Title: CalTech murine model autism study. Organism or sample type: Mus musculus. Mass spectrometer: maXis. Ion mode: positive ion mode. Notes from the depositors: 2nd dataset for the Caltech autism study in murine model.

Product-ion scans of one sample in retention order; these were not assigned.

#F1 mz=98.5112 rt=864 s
87.0041 (100), 96.0088 (36), 82.0043 (11), 95.9822 (9), 77.0026 (8), 90.9461 (8), 78.0007 (8), 86.0042 (7)
88.0019 (7)

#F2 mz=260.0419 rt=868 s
177.0047 (100), 195.0158 (100), 158.9932 (60), 98.9759 (55), 237.0236 (42), 158.0101 (33), 175.9835 (28), 132.9621 (26)
157.9747 (23), 140.0000 (21), 174.9732 (19), 111.1186 (16), 173.9807 (14), 201.0154 (14), 155.9707 (13), 200.0215 (13)
205.0551 (13), 241.9111 (11), 178.0119 (10), 192.9815 (10), 147.9415 (10), 151.9671 (10), 157.9246 (9), 181.0365 (9)
199.0042 (9), 209.9445 (9), 138.0525 (9), 156.9762 (9), 196.0223 (9), 206.9225 (9), 240.9024 (9), 184.9540 (9)
194.0257 (9), 213.0193 (9), 218.9878 (9), 255.0250 (9)

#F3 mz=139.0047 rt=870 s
116.9850 (100), 98.9742 (84), 139.0012 (31), 134.9958 (24), 126.9709 (18), 120.9932 (16), 117.9910 (14), 95.9734 (13)
78.9857 (12), 134.0094 (11), 129.9770 (8), 121.0102 (8), 135.8633 (7), 121.9938 (4)

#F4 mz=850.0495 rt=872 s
808.0029 (100), 850.0477 (39), 809.0005 (24), 675.9771 (12), 809.9962 (5), 471.9603 (5), 543.9619 (4), 655.9832 (4)
227.9238 (3), 431.9467 (3)

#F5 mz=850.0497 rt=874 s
808.0019 (100), 850.0442 (29), 809.0001 (14), 675.9816 (9), 543.9691 (5), 175.9903 (4), 807.9269 (4), 563.9622 (4)
693.9943 (3), 676.9910 (3)

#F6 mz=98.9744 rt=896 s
98.9740 (100), 96.0055 (5), 92.9468 (2)

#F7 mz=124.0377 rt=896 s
124.0393 (100), 111.0039 (4), 109.0252 (4), 107.0862 (3)

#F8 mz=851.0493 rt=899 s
807.9993 (100), 809.0076 (19), 543.9586 (17), 675.9825 (15), 563.9638 (13), 851.0485 (13), 175.9908 (11), 317.9392 (9)
276.9636 (8), 583.9769 (8), 319.9337 (8), 245.9375 (8), 247.9344 (8), 232.9257 (7), 564.9634 (7), 411.9454 (7)
173.9945 (6), 451.9463 (6), 695.9908 (6), 451.9644 (5), 327.0020 (5), 822.9125 (5), 359.9424 (5), 527.7919 (5)
655.9629 (5), 807.8468 (5), 316.9744 (4), 676.9983 (4), 579.2256 (4), 304.9280 (4), 299.9208 (4), 441.9909 (4)
717.2876 (4), 159.0836 (4), 337.9453 (4), 450.8753 (4)

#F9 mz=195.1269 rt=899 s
155.9732 (100), 173.9843 (97), 132.9574 (26), 150.9687 (19), 142.9523 (17), 111.9828 (17), 153.9782 (7), 171.9898 (7)
129.9953 (6), 109.9896 (5), 149.9733 (5), 191.9954 (5), 148.9724 (5), 90.9465 (5), 168.9781 (4), 98.9726 (3)

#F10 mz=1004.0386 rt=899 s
943.9935 (100), 944.9877 (43), 829.7106 (13), 84.0763 (12), 851.7655 (12), 893.1604 (11), 603.3882 (10), 882.5795 (10)
943.9272 (10), 175.0742 (10), 580.7745 (10), 86.0957 (10), 543.1644 (10), 401.4297 (9), 922.0134 (9), 412.4163 (8)
945.9818 (8), 389.8783 (7), 727.7786 (7), 834.5915 (7), 384.8611 (7), 740.7258 (7), 789.6688 (7), 907.3726 (7)
924.6242 (7), 392.8974 (7), 523.9363 (7), 645.0457 (7), 847.7211 (7), 920.0618 (7), 959.5199 (7), 166.0258 (6)
730.6388 (6), 947.5670 (6), 561.8635 (6), 799.6426 (6)

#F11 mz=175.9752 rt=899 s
155.9723 (100), 132.9568 (85), 150.9673 (73), 98.9761 (59), 173.9847 (45), 111.9855 (44), 100.9414 (33), 142.9526 (27)
90.9464 (20), 116.9839 (19), 167.9680 (15), 149.9580 (13), 134.9969 (13), 116.9256 (12), 156.0795 (12), 84.9581 (11)
116.0673 (11), 121.0285 (10), 105.0092 (9), 156.9724 (9), 149.9834 (9), 91.0592 (8), 134.9615 (8), 149.0137 (8)
115.9614 (8), 110.9111 (7), 146.9950 (7), 159.0001 (7), 97.0654 (7), 99.9795 (7), 118.9984 (7), 133.9621 (7)
114.9481 (6), 152.9520 (6), 112.9862 (5), 126.9613 (5)

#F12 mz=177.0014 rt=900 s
98.9740 (100), 116.9854 (73), 134.9975 (42), 132.9578 (29), 153.0076 (23), 117.9873 (18), 174.9730 (16), 151.9703 (15)
134.0764 (15), 150.9647 (15), 136.9601 (14), 91.0528 (12), 132.9837 (12), 157.9754 (12), 158.9669 (11), 175.1174 (11)
87.9596 (11), 117.0683 (9), 119.0470 (8), 158.0217 (8), 163.0286 (8), 130.0976 (8), 143.9878 (8), 134.9257 (7)
159.9764 (7), 138.0302 (7), 159.1163 (7), 169.9367 (7), 120.8960 (7), 104.0078 (6), 175.0476 (6), 88.9679 (6)
111.9803 (6), 116.0740 (6), 90.9442 (6), 92.0422 (6)

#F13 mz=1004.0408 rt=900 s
943.9921 (100), 944.9988 (25), 945.9960 (17), 790.0140 (15), 84.0830 (14), 714.8900 (14), 328.9697 (12), 272.8900 (12)
906.7333 (12), 175.0268 (11), 946.0624 (11), 448.4933 (10), 831.6611 (10), 810.9839 (10), 880.0160 (9), 791.3527 (8)
903.7565 (8), 921.9710 (8), 554.7045 (7), 943.8373 (7), 575.5728 (7), 783.5183 (7), 752.5198 (6), 901.6030 (6)
943.9161 (6), 981.5137 (6), 860.6736 (5)

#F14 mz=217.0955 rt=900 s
132.9573 (100), 191.9709 (68), 150.9685 (64), 173.9853 (47), 155.9742 (43), 98.9745 (42), 142.9542 (36), 173.9593 (34)
209.9813 (33), 90.9465 (26), 116.9836 (24), 192.9826 (18), 174.9669 (18), 133.9616 (15), 177.0005 (12), 100.9412 (9)
151.9698 (8), 158.9350 (8), 158.9955 (8), 195.0170 (6), 153.0087 (6), 108.9581 (5), 116.9653 (5), 174.9886 (5)
175.9842 (5), 215.0882 (4), 205.1547 (4), 111.9868 (4), 115.9546 (4), 170.9879 (4), 100.9808 (4), 168.9817 (4)
92.9457 (4), 167.9707 (4), 197.0075 (4), 129.9935 (3)

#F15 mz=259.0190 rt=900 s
98.9741 (100), 155.9736 (56), 195.0154 (43), 158.9944 (43), 177.0045 (25), 116.9855 (21), 173.9841 (21), 150.9654 (13)
111.9850 (12), 132.9540 (12), 142.9494 (12), 192.9713 (10), 158.0169 (9), 156.9817 (9), 193.9818 (9), 210.9860 (9)
174.9849 (8), 175.9846 (8), 178.0101 (8), 196.9974 (8), 135.9987 (8), 85.0233 (8), 238.1250 (7), 188.9077 (7)
151.1131 (6), 156.9588 (6), 200.0217 (6), 257.2394 (6), 186.9327 (6), 175.0698 (6), 236.8811 (6), 139.9993 (5)
166.9794 (5), 243.1517 (5), 83.0478 (5), 126.9708 (5)

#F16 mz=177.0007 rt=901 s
98.9753 (100), 116.9870 (40), 132.9615 (33), 150.9685 (30), 156.9810 (25), 119.0511 (20), 134.9964 (14), 116.0730 (13)
175.1160 (13), 155.9735 (12), 159.0016 (11), 170.9806 (11), 117.0732 (10), 115.9585 (10), 126.9622 (9), 131.9984 (9)
171.0194 (9), 95.0291 (8), 111.9845 (8), 157.9735 (8), 133.9641 (8), 134.9587 (8), 141.0931 (8), 142.9476 (8)
151.0138 (8), 158.0757 (8), 149.0214 (7), 118.9632 (6), 141.0720 (6), 141.9924 (6), 112.9894 (6), 117.9780 (6)
136.9600 (6), 153.0077 (6), 84.9585 (5), 152.9291 (5)
